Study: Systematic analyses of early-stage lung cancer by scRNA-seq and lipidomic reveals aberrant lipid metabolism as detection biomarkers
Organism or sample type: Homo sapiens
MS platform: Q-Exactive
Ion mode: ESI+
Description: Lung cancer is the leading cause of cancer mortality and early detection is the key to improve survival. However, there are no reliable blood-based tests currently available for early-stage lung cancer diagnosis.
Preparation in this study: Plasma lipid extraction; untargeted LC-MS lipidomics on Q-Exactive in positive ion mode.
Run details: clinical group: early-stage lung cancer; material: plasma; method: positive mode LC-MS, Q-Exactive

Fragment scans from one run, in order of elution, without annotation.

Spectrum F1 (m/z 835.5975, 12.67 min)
	186.0786 ... 0.02
	185.0776 ... 0.10
	184.0740 ... 1.00
	125.0005 ... 0.11
	116.1441 ... 0.02
	86.0973 ... 0.20
	60.0818 ... 0.04

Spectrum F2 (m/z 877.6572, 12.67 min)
	185.0777 ... 0.03
	184.0740 ... 1.00
	146.9822 ... 0.03
	125.0004 ... 0.10
	86.0973 ... 0.19

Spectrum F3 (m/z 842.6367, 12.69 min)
	785.5901 ... 0.05
	784.5874 ... 0.16
	185.0777 ... 0.03
	184.0741 ... 1.00
	125.0004 ... 0.09
	86.0973 ... 0.17
	60.0818 ... 0.03

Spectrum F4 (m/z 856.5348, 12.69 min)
	856.5400 ... 0.06
	185.0777 ... 0.05
	184.0740 ... 1.00
	125.0004 ... 0.12
	86.0973 ... 0.20
	60.0818 ... 0.04

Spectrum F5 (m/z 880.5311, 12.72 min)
	185.0778 ... 0.06
	184.0741 ... 1.00
	146.9822 ... 0.07
	125.0005 ... 0.10
	86.0973 ... 0.20

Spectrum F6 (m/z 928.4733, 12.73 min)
	928.4758 ... 0.11
	185.0775 ... 0.06
	184.0740 ... 1.00
	125.0004 ... 0.12
	86.0973 ... 0.20

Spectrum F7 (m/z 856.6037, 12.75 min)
	797.5096 ... 0.04
	673.5189 ... 0.05
	185.0776 ... 0.05
	184.0740 ... 1.00
	146.9823 ... 0.11
	125.0005 ... 0.11
	86.0973 ... 0.24
	71.0739 ... 0.03
	60.0818 ... 0.04

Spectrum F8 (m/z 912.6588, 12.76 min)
	855.6110 ... 0.07
	854.6068 ... 0.19
	185.0773 ... 0.04
	184.0741 ... 1.00
	125.0005 ... 0.08
	86.0973 ... 0.16

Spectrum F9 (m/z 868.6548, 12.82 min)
	811.6071 ... 0.05
	810.6034 ... 0.14
	185.0777 ... 0.04
	184.0740 ... 1.00
	125.0004 ... 0.08
	86.0973 ... 0.18

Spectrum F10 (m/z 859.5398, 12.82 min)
	859.5504 ... 0.04
	186.0790 ... 0.02
	185.0776 ... 0.09
	184.0741 ... 1.00
	146.9823 ... 0.03
	125.0005 ... 0.10
	87.1006 ... 0.02
	86.0973 ... 0.21
	60.0818 ... 0.04

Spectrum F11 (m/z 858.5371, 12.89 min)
	858.5391 ... 0.05
	186.0778 ... 0.02
	185.0776 ... 0.08
	184.0741 ... 1.00
	146.9827 ... 0.02
	125.0004 ... 0.12
	91.9317 ... 0.03
	86.0973 ... 0.20
	60.0818 ... 0.04

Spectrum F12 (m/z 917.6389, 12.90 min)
	782.5649 ... 0.07
	185.0774 ... 0.04
	184.0741 ... 1.00
	146.9821 ... 0.05
	125.0004 ... 0.12
	86.0974 ... 0.20

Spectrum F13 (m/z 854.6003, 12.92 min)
	854.6074 ... 0.11
	185.0778 ... 0.03
	184.0741 ... 1.00
	125.0004 ... 0.10
	86.0973 ... 0.17
	60.0818 ... 0.03

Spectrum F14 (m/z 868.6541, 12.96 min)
	811.6074 ... 0.05
	810.6031 ... 0.14
	185.0778 ... 0.03
	184.0740 ... 1.00
	125.0004 ... 0.09
	86.0973 ... 0.16

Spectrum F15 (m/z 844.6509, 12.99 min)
	787.6063 ... 0.04
	786.6035 ... 0.14
	185.0775 ... 0.03
	184.0740 ... 1.00
	125.0004 ... 0.08
	86.0973 ... 0.15
	60.0818 ... 0.03

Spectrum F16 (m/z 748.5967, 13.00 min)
	748.5873 ... 0.08
	185.0775 ... 0.06
	184.0741 ... 1.00
	125.0005 ... 0.11
	91.9330 ... 0.02
	86.0973 ... 0.15
	60.0819 ... 0.04

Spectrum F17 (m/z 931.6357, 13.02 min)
	931.6338 ... 0.05
	185.0774 ... 0.02
	184.0740 ... 1.00
	125.0003 ... 0.12
	104.1077 ... 0.02
	86.0973 ... 0.19

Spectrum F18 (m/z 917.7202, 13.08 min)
	787.6049 ... 0.06
	786.6027 ... 0.17
	185.0775 ... 0.02
	184.0740 ... 1.00
	125.0003 ... 0.08
	104.1075 ... 0.02
	86.0973 ... 0.16

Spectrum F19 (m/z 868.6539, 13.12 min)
	811.6074 ... 0.06
	810.6022 ... 0.14
	185.0776 ... 0.04
	184.0740 ... 1.00
	125.0004 ... 0.08
	86.0973 ... 0.17

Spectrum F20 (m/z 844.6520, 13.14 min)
	787.6080 ... 0.06
	786.6035 ... 0.18
	185.0779 ... 0.03
	184.0740 ... 1.00
	125.0004 ... 0.10
	86.0973 ... 0.18
	60.0817 ... 0.04

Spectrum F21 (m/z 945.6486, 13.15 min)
	809.5910 ... 0.08
	808.5857 ... 0.06
	185.0771 ... 0.03
	184.0741 ... 1.00
	146.9822 ... 0.07
	125.0004 ... 0.12
	91.9297 ... 0.03
	86.0973 ... 0.19

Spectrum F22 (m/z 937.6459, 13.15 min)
	937.6501 ... 0.12
	185.0772 ... 0.04
	184.0741 ... 1.00
	146.9825 ... 0.02
	125.0004 ... 0.14
	91.9331 ... 0.05
	86.0973 ... 0.26

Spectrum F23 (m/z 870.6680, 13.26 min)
	813.6223 ... 0.05
	812.6183 ... 0.16
	185.0775 ... 0.04
	184.0740 ... 1.00
	125.0004 ... 0.08
	86.0973 ... 0.14

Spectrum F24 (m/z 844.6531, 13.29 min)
	787.6077 ... 0.04
	786.6024 ... 0.13
	185.0774 ... 0.03
	184.0740 ... 1.00
	125.0003 ... 0.09
	86.0973 ... 0.14
	60.0818 ... 0.03

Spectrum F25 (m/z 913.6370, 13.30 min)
	913.6448 ... 0.04
	730.5710 ... 0.03
	694.5879 ... 0.02
	185.0773 ... 0.04
	184.0741 ... 1.00
	125.0005 ... 0.11
	104.1078 ... 0.03
	91.9327 ... 0.03
	86.0973 ... 0.17

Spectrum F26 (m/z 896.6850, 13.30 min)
	839.6378 ... 0.06
	838.6335 ... 0.14
	185.0777 ... 0.05
	184.0740 ... 1.00
	125.0004 ... 0.11
	91.9304 ... 0.04
	86.0973 ... 0.20

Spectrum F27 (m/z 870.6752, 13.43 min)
	813.6209 ... 0.04
	812.6184 ... 0.13
	185.0780 ... 0.04
	184.0741 ... 1.00
	146.9823 ... 0.02
	125.0004 ... 0.07
	86.0973 ... 0.17

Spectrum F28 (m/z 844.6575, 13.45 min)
	787.6054 ... 0.04
	786.6035 ... 0.15
	185.0776 ... 0.03
	184.0740 ... 1.00
	125.0004 ... 0.08
	86.0973 ... 0.17
	60.0818 ... 0.03

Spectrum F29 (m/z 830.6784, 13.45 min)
	773.6229 ... 0.04
	772.6233 ... 0.11
	185.0778 ... 0.03
	184.0741 ... 1.00
	125.0004 ... 0.09
	86.0973 ... 0.16
	60.0818 ... 0.03
	59.0614 ... 0.05

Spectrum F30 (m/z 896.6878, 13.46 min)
	839.6374 ... 0.06
	838.6356 ... 0.15
	185.0777 ... 0.04
	184.0741 ... 1.00
	146.9824 ... 0.03
	125.0004 ... 0.09
	86.0973 ... 0.20

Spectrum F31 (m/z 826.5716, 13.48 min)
	826.5619 ... 0.08
	767.5015 ... 0.03
	185.0778 ... 0.07
	184.0741 ... 1.00
	162.9562 ... 0.04
	125.0005 ... 0.10
	86.0973 ... 0.22
	60.0818 ... 0.04
	59.0614 ... 0.04

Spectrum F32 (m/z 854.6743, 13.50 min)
	797.6273 ... 0.04
	796.6235 ... 0.11
	185.0777 ... 0.04
	184.0741 ... 1.00
	125.0005 ... 0.07
	86.0973 ... 0.17
	60.0817 ... 0.02

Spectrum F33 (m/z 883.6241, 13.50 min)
	883.6306 ... 0.03
	185.0780 ... 0.04
	184.0741 ... 1.00
	125.0005 ... 0.11
	86.0973 ... 0.18

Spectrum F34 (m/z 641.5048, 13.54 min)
	641.5137 ... 0.96
	73.0292 ... 0.03
	59.0614 ... 1.00

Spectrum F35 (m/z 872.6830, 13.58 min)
	815.6372 ... 0.05
	814.6341 ... 0.15
	185.0778 ... 0.05
	184.0740 ... 1.00
	125.0005 ... 0.08
	86.0973 ... 0.16

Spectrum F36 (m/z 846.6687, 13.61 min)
	789.6211 ... 0.04
	788.6183 ... 0.13
	185.0775 ... 0.04
	184.0740 ... 1.00
	125.0004 ... 0.08
	86.0973 ... 0.16
	60.0818 ... 0.03

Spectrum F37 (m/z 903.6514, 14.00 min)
	836.6740 ... 0.39
	835.6689 ... 0.95
	777.5927 ... 0.05
	776.5946 ... 0.22
	653.6055 ... 0.26
	652.6019 ... 0.75
	185.0771 ... 0.10
	184.0740 ... 1.00
	146.9822 ... 0.32
	125.0002 ... 0.09
	104.1074 ... 0.02
	91.9292 ... 0.10
	86.0972 ... 0.51
	81.0706 ... 0.04
	71.0737 ... 0.06

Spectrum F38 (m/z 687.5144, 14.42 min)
	620.5326 ... 0.31
	619.5292 ... 1.00
	91.9310 ... 0.03
	91.0583 ... 0.04
	90.9775 ... 0.19
	73.0477 ... 0.04

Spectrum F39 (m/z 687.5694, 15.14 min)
	687.5662 ... 1.00
	432.0887 ... 0.02
	431.0896 ... 0.05
	362.0274 ... 0.02
	360.0286 ... 0.02
	320.2289 ... 0.07
	319.2254 ... 0.55
	301.2159 ... 0.02
	225.0429 ... 0.02
	167.0557 ... 0.02
	161.1330 ... 0.02
	147.1180 ... 0.03
	107.0860 ... 0.02
	95.0861 ... 0.02
	91.9343 ... 0.05
	91.9280 ... 0.05
	91.0581 ... 0.10
	73.0474 ... 0.07

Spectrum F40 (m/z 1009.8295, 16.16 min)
	651.6976 ... 0.06
	627.6242 ... 0.05
	563.9166 ... 0.05
	523.8254 ... 0.05
	226.9532 ... 0.06
	197.8166 ... 0.05
	158.9646 ... 0.07
	152.8281 ... 0.05
	127.0935 ... 0.04
	124.0221 ... 0.04
	103.1320 ... 0.08
	102.1286 ... 1.00
	91.9345 ... 0.11
	91.9284 ... 0.26
	90.9776 ... 0.08
	84.9120 ... 0.11

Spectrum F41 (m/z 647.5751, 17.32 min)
	647.5737 ... 1.00
	375.9148 ... 0.05
	279.2299 ... 0.15
	184.0755 ... 0.06
	166.0593 ... 0.04
	91.9339 ... 0.06
	91.9288 ... 0.04
	90.9773 ... 0.04
	80.9486 ... 0.06
	59.0613 ... 0.05
